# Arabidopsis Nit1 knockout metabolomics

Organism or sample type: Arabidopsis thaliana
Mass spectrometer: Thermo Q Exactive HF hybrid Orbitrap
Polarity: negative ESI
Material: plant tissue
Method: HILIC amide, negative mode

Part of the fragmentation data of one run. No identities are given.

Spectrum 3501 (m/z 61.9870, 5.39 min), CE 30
(61.987,999)

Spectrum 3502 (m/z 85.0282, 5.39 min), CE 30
(55.018,999) / (65.778,827) / (68.344,924)

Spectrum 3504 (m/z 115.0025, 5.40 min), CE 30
(71.013,999) / (115.002,79)

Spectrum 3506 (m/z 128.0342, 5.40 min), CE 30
(82.028,23) / (128.034,999)

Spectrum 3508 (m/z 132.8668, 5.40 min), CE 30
(71.013,592) / (72.992,130) / (89.023,69) / (115.003,999) / (132.867,608)

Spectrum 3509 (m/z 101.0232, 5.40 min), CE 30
(57.033,632) / (59.013,928) / (72.959,507) / (73.028,999) / (84.877,608) / (101.024,839)

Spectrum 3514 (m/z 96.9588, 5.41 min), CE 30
(78.958,12) / (79.956,51) / (96.959,999)

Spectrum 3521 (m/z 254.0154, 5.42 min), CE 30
(61.987,999) / (142.997,10) / (216.621,12)

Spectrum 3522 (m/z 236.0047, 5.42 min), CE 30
(61.987,999) / (142.998,106)

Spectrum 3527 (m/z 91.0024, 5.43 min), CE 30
(58.784,902) / (63.943,999) / (66.529,928)

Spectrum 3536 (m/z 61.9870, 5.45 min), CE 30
(61.987,999)

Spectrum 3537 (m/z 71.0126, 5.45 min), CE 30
(53.002,89) / (61.069,18) / (61.706,20) / (63.970,19) / (68.997,26) / (71.013,999)

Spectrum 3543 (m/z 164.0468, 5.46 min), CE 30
(121.028,210) / (149.023,999) / (149.053,11) / (164.047,63)

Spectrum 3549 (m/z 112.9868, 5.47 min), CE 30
(57.264,808) / (68.343,751) / (68.494,707) / (70.425,799) / (72.294,763) / (85.028,999) / (90.517,901) / (96.894,734)
(101.919,793)

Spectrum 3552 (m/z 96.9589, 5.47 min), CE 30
(78.958,7) / (79.956,58) / (96.959,999)

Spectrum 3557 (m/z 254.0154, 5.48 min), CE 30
(61.987,999)

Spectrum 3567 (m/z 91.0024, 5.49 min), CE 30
(64.717,999)

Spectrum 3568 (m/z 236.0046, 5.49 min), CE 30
(61.987,999) / (142.998,100) / (173.009,11) / (192.066,12)

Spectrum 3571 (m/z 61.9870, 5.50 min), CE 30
(61.987,999)

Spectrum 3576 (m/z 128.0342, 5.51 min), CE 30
(82.029,18) / (128.034,999)

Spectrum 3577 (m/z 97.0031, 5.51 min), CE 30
(78.958,70) / (79.956,524) / (97.003,999)

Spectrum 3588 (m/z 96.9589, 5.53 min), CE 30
(78.958,27) / (79.956,52) / (96.959,999)

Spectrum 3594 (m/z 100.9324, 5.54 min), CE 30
(59.012,61) / (73.028,106) / (100.932,999)

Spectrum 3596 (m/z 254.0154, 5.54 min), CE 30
(61.987,999) / (142.997,11) / (214.998,13)

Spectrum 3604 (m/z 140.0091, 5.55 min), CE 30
(53.970,26) / (93.278,24) / (97.003,999) / (114.899,24) / (126.720,26)

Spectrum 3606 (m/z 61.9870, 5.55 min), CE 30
(61.987,999)

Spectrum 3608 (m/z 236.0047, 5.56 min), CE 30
(61.987,999) / (142.998,99) / (173.008,13)

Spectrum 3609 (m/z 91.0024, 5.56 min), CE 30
(59.929,999)

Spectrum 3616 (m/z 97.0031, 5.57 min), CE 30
(74.051,14) / (78.958,145) / (97.003,999)

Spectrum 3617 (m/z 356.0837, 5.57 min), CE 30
(61.987,999)

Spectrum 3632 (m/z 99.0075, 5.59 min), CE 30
(53.002,34) / (69.916,14) / (71.013,999) / (99.008,125)

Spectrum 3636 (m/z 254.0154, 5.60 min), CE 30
(61.987,999) / (214.992,11)

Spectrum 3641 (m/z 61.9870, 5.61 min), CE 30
(61.987,999)

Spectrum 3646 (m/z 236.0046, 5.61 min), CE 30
(61.987,999) / (142.998,99)

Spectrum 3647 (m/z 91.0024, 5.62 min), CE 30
(50.612,999) / (53.850,968) / (56.473,996)

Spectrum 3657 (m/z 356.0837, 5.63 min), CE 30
(61.987,999)

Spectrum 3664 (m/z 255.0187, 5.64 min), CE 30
(61.987,999) / (62.984,48) / (62.991,19)

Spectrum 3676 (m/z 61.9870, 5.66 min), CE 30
(61.987,999)

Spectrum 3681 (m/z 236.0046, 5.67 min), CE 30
(61.987,999) / (142.998,96) / (173.009,15)

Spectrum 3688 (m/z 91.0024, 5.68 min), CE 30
(54.348,976) / (56.695,899) / (58.166,999)

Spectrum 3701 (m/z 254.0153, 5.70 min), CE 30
(61.987,999) / (217.698,11)

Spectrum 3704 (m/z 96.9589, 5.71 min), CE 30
(79.956,55) / (96.959,999)

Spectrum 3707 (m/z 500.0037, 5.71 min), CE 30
(74.990,70) / (79.956,44) / (95.951,89) / (96.959,716) / (130.032,17) / (138.970,16) / (178.036,954) / (198.992,38)
(241.002,579) / (259.013,601) / (274.990,77) / (420.047,999)

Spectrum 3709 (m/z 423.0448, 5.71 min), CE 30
(74.990,303) / (75.993,43) / (76.986,134) / (79.956,105) / (81.952,50) / (95.951,360) / (96.959,999) / (97.947,164)
(97.958,52) / (98.955,451) / (98.963,77) / (259.013,25) / (260.016,26) / (423.047,894)

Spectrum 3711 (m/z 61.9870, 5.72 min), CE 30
(61.987,999)

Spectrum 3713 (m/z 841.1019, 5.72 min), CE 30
(74.990,108) / (79.956,48) / (85.028,11) / (95.951,139) / (96.959,521) / (105.009,12) / (178.036,210) / (241.002,80)
(259.013,85) / (274.991,28) / (419.996,13) / (420.047,999)

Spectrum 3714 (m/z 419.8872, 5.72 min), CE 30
(59.012,13) / (74.990,331) / (79.956,109) / (80.964,11) / (85.028,24) / (95.951,363) / (96.959,999) / (101.023,12)
(178.036,57) / (195.033,21) / (226.988,14) / (241.002,23) / (259.013,55) / (274.990,28)

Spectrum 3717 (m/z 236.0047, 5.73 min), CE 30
(61.987,999) / (142.998,93) / (217.022,27)

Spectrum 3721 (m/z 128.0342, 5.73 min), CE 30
(82.028,17) / (128.034,999)

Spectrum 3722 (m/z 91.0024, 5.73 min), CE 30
(60.516,861) / (63.018,874) / (67.583,921) / (68.220,999) / (72.463,776) / (78.331,920)

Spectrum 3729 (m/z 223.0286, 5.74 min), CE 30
(121.028,13) / (135.044,412) / (147.044,51) / (149.024,589) / (164.047,999) / (176.837,22) / (179.034,66) / (179.070,31)
(186.856,43) / (193.014,21) / (208.037,98)

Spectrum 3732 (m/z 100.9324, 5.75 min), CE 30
(59.013,132) / (61.894,32) / (73.028,138) / (100.932,999)

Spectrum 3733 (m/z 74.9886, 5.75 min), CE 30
(50.428,563) / (71.513,541) / (74.990,999)

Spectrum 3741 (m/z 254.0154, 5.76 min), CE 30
(61.987,999)

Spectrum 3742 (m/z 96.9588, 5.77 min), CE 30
(78.958,8) / (79.956,50) / (96.959,999)

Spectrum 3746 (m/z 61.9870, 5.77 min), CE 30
(61.987,999)

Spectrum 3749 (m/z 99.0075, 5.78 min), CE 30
(58.892,23) / (71.013,999) / (99.008,50)

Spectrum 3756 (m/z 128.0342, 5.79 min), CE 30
(82.029,14) / (128.034,999)

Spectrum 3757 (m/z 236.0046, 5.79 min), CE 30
(61.987,999) / (142.998,98) / (173.009,14)

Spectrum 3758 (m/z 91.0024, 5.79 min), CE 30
(59.455,734) / (83.478,999)

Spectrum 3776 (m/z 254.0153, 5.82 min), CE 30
(61.987,999) / (142.998,11)

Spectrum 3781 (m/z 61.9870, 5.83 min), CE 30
(61.987,999)

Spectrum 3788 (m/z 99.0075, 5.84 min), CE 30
(53.002,19) / (71.013,999) / (78.964,19) / (99.008,143)

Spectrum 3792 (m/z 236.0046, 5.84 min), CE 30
(61.987,999) / (142.998,104) / (173.008,11) / (212.698,31)

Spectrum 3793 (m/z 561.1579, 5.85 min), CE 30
(61.987,999)

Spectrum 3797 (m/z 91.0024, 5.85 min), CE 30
(50.200,999) / (52.302,876)

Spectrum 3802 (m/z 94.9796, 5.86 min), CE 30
(76.969,8) / (79.956,615) / (94.980,999)

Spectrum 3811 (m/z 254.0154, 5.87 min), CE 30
(61.987,999) / (142.998,11)

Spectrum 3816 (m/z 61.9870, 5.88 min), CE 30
(61.987,999)

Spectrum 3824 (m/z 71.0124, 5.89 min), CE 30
(52.510,21) / (52.881,19) / (53.002,101) / (54.575,27) / (68.178,19) / (71.013,999)

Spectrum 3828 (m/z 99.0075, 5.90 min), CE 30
(71.013,999) / (99.008,75)

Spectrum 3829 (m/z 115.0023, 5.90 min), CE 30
(55.955,70) / (71.013,999) / (73.982,59)

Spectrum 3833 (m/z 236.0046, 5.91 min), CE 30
(61.987,999) / (142.998,105) / (173.009,11) / (212.577,80)

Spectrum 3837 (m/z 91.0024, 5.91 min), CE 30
(63.250,999)

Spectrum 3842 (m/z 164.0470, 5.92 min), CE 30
(121.028,217) / (135.044,18) / (149.023,999) / (149.052,14) / (164.047,61)

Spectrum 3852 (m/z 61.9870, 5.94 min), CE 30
(61.987,999)

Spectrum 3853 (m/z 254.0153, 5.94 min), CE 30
(61.987,999) / (142.998,13) / (214.800,18)

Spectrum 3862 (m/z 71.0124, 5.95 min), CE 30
(51.013,19) / (53.002,38) / (54.465,19) / (71.013,999)

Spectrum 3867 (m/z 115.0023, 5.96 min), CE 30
(59.613,32) / (71.013,999) / (82.470,41) / (102.928,31) / (115.003,148)

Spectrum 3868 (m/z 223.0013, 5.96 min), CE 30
(121.028,23) / (132.020,17) / (135.044,24) / (147.044,80) / (149.023,750) / (152.011,44) / (163.039,39) / (164.047,999)
(169.050,15) / (179.071,98) / (193.014,113) / (208.037,496) / (213.155,14)

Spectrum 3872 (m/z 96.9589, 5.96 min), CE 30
(79.956,55) / (96.959,999)

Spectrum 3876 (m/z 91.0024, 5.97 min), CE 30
(57.906,999)

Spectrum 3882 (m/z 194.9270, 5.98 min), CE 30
(96.959,999) / (194.926,14)

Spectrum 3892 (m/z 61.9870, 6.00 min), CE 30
(61.987,999)

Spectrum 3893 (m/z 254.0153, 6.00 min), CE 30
(61.987,999) / (213.726,12) / (213.751,11)

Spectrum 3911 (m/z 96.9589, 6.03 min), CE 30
(79.956,59) / (96.959,999)

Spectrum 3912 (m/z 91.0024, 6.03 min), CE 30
(53.877,851) / (54.815,800) / (60.923,999)

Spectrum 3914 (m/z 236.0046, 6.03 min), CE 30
(61.987,999) / (120.044,19) / (142.997,104)

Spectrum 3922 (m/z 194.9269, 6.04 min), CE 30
(96.959,999)

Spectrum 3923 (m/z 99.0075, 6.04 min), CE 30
(71.013,999) / (99.008,151)

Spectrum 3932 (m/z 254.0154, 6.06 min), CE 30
(61.987,999) / (142.998,11)
